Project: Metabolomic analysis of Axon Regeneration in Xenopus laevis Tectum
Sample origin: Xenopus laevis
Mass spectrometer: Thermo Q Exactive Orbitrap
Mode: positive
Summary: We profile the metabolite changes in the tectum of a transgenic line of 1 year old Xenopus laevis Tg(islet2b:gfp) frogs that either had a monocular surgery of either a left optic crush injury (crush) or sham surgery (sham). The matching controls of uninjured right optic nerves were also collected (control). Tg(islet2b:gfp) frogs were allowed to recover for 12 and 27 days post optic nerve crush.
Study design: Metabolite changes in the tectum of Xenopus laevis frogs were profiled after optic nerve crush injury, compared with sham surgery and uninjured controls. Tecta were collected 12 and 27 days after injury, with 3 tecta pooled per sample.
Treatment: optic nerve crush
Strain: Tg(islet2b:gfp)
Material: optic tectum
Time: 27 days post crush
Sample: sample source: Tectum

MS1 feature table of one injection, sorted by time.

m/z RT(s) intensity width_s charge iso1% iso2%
428.3353 15 6.4e5 5 - - -
462.2961 15 6.4e5 5 - - -
543.2466 15 6.3e5 3 - - -
516.3876 15 6.3e5 5 - - -
277.1038 15 6.1e5 3 - - -
251.1843 15 5.9e5 4 - - -
313.3200 15 5.9e5 3 - - -
250.2003 15 5.8e5 6 - - -
285.3268 15 5.8e5 6 1 26 -
537.3380 15 5.6e5 5 - - -
258.2780 15 5.6e5 3 - - -
641.3640 15 5.5e5 3 - - -
509.2856 15 5.4e5 3 - - -
400.3041 15 5.3e5 6 - - -
374.3402 15 5.3e5 3 - - -
81.9882 15 5.3e5 6 - - -
121.0161 15 5.2e5 3 - - -
84.0641 15 5.2e5 6 - - -
239.1479 15 5.2e5 6 - - -
550.3479 15 5.2e5 3 1 24 -
786.4735 15 5.1e5 7 1 56 -
416.2836 15 5.1e5 5 - - -
434.2651 15 5.1e5 7 - - -
564.3569 15 4.9e5 3 - - -
91.0543 15 4.8e5 4 - - -
685.3897 15 4.7e5 4 1 40 -
499.2203 15 4.7e5 5 - - -
115.1229 15 4.7e5 4 - - -
233.0777 15 4.6e5 4 - - -
270.3143 15 4.5e5 4 - - -
437.2339 15 4.3e5 5 - - -
186.1846 15 4.3e5 4 - - -
405.2593 15 4.2e5 5 - - -
371.0907 15 4.2e5 7 - - -
571.2984 15 4.0e5 5 - - -
104.1085 15 4.0e5 4 - - -
497.2339 15 4.0e5 6 - - -
560.4135 15 4.0e5 5 1 34 -
387.0854 15 4.0e5 5 - - -
82.0529 15 3.9e5 5 - - -
589.2697 15 3.9e5 3 - - -
71.0819 15 3.9e5 5 - - -
222.1691 15 3.9e5 7 - - -
214.2157 15 3.8e5 3 - - -
202.1794 15 3.7e5 7 - - -
481.2601 15 3.7e5 6 - - -
495.0886 15 3.7e5 4 - - -
255.1558 15 3.6e5 4 - - -
94.0653 15 3.6e5 4 - - -
625.3897 15 3.5e5 6 - - -
752.5124 15 3.4e5 5 1 72 -
254.2832 15 3.3e5 4 - - -
460.3096 15 3.3e5 5 - - -
541.2600 15 3.3e5 5 - - -
285.2890 15 3.3e5 6 - - -
796.5387 15 3.2e5 4 - - -
90.0916 15 3.1e5 6 - - -
155.1537 15 3.1e5 6 - - -
615.3249 15 3.0e5 3 - - -
326.2525 15 2.9e5 6 - - -
200.2002 15 2.9e5 5 - - -
508.3198 15 2.8e5 4 - - -
659.3507 15 2.8e5 4 - - -
347.1293 15 2.6e5 4 - - -
608.3830 15 2.5e5 4 - - -
200.2365 15 2.5e5 5 - - -
342.1005 15 2.5e5 4 - - -
272.2935 15 2.4e5 4 - - -
90.9769 15 2.3e5 8 - - -
169.1694 15 2.2e5 4 - - -
144.1378 15 2.2e5 4 - - -
485.2434 15 2.2e5 5 - - -
299.3046 15 2.1e5 5 - - -
729.4151 15 2.1e5 4 - - -
376.3557 15 2.1e5 4 - - -
511.0832 15 2.1e5 5 - - -
391.1917 15 2.1e5 4 - - -
464.2932 15 2.1e5 7 - - -
340.3923 15 2.1e5 4 - - -
529.2693 15 2.0e5 4 - - -
389.2491 15 2.0e5 5 - - -
460.2744 15 2.0e5 6 - - -
638.3998 15 1.9e5 6 - - -
106.0863 15 1.9e5 5 - - -
474.2897 15 1.9e5 5 - - -
403.1916 15 1.8e5 5 - - -
342.2108 15 1.8e5 4 - - -
347.1663 15 1.8e5 4 - - -
526.4292 15 1.8e5 3 - - -
604.4389 15 1.7e5 6 - - -
126.1274 15 1.6e5 5 - - -
830.4984 15 1.6e5 6 - - -
496.4189 15 1.5e5 6 - - -
529.3824 15 1.5e5 6 - - -
525.2858 15 1.5e5 6 - - -
482.4028 15 1.5e5 7 - - -
556.4395 15 1.4e5 6 - - -
479.0935 15 1.4e5 7 - - -
394.3217 15 1.4e5 4 - - -
340.2565 15 1.3e5 7 - - -
283.1739 15 1.2e5 6 - - -
252.1430 15 1.2e5 6 - - -
340.3561 15 1.2e5 4 - - -
394.3514 15 1.2e5 4 - - -
87.7133 15 1.2e5 5 - - -
384.2939 15 1.2e5 7 - - -
321.1295 24 1.9e6 5 - - -
123.0789 24 1.9e6 4 - - -
493.3113 24 1.9e6 4 1 27 -
81.0451 24 1.9e6 4 - - -
314.3039 24 1.8e6 4 - - -
527.2723 24 1.8e6 3 - - -
685.3893 24 1.8e6 4 - - -
393.2077 24 1.8e6 3 - - -
509.2853 24 1.8e6 4 - - -
155.1439 24 1.8e6 5 - - -
675.3243 24 1.7e6 6 - - -
330.3140 24 1.6e6 5 - - -
453.2077 24 1.5e6 4 - - -
208.1172 24 1.5e6 4 - - -
368.4235 24 1.5e6 4 - - -
449.2855 24 1.4e6 4 - - -
153.1381 24 1.4e6 4 - - -
366.2906 24 1.4e6 4 1 26 -
742.4471 24 1.4e6 4 1 31 -
158.1534 24 1.3e6 6 - - -
537.3373 24 1.3e6 3 - - -
81.9881 24 1.2e6 6 - - -
182.1897 24 1.2e6 3 - - -
114.1276 24 1.2e6 4 - - -
119.1177 24 1.1e6 4 - - -
516.3873 24 1.1e6 5 - - -
254.2831 24 1.1e6 4 - - -
141.1381 24 1.1e6 4 - - -
437.2338 24 1.1e6 4 1 22 -
115.1228 24 1.0e6 4 - - -
786.4733 24 1.0e6 3 1 31 -
483.2463 24 1.0e6 4 - - -
144.1378 24 1.0e6 4 - - -
571.2984 24 9.9e5 4 - - -
374.3400 24 9.8e5 5 - - -
338.2593 24 9.5e5 4 - - -
434.2650 24 9.2e5 4 - - -
312.3611 24 9.0e5 6 - - -
313.3198 24 8.8e5 4 - - -
615.3245 24 8.6e5 6 - - -
752.5126 24 8.4e5 4 1 30 -
581.3632 24 8.2e5 5 - - -
462.2958 24 8.2e5 4 - - -
258.2779 24 7.8e5 6 - - -
387.0856 24 7.3e5 4 - - -
71.0819 24 7.3e5 4 - - -
481.2599 24 6.9e5 4 - - -
460.3096 24 6.8e5 5 - - -
560.4129 24 6.5e5 4 - - -
280.1896 24 6.2e5 4 - - -
97.0762 24 6.0e5 4 - - -
91.0541 24 5.9e5 5 - - -
659.3500 24 5.2e5 5 - - -
439.2200 24 4.5e5 6 - - -
594.3741 24 4.5e5 5 - - -
389.2490 24 4.2e5 5 - - -
148.0962 24 4.1e5 5 - - -
386.2369 24 4.0e5 6 - - -
608.3822 24 3.8e5 5 - - -
482.4029 24 3.8e5 5 - - -
87.7092 24 3.6e5 4 - - -
796.5380 24 3.6e5 5 - - -
206.1015 24 3.4e5 5 - - -
485.2430 24 3.3e5 4 - - -
87.7060 24 3.2e5 6 - - -
87.7110 24 2.8e5 4 - - -
342.2107 24 2.8e5 4 - - -
617.4334 24 2.8e5 6 - - -
468.3875 24 2.4e5 4 - - -
460.2741 24 2.4e5 5 - - -
196.2052 25 1.8e6 3 - - -
708.4863 25 1.6e6 3 1 36 -
372.2576 25 1.6e6 3 - - -
348.3245 25 1.4e6 4 - - -
472.3614 25 1.4e6 4 - - -
520.3305 25 1.3e6 3 1 27 -
242.2832 25 1.2e6 3 - - -
212.1484 25 1.2e6 4 - - -
336.2728 25 1.1e6 4 - - -
302.2828 25 1.1e6 6 - - -
506.3222 25 1.1e6 4 1 49 47
111.0916 25 1.0e6 3 - - -
296.2419 25 9.8e5 4 - - -
416.2834 25 9.7e5 5 - - -
268.2106 25 9.1e5 6 - - -
428.3352 25 9.1e5 4 - - -
550.3483 25 9.0e5 5 - - -
239.1479 25 8.8e5 4 - - -
270.3142 25 8.6e5 4 - - -
251.1842 25 8.4e5 4 - - -
100.1122 25 8.3e5 3 - - -
564.3563 25 8.1e5 3 - - -
250.2003 25 7.3e5 6 - - -
400.3040 25 7.1e5 3 - - -
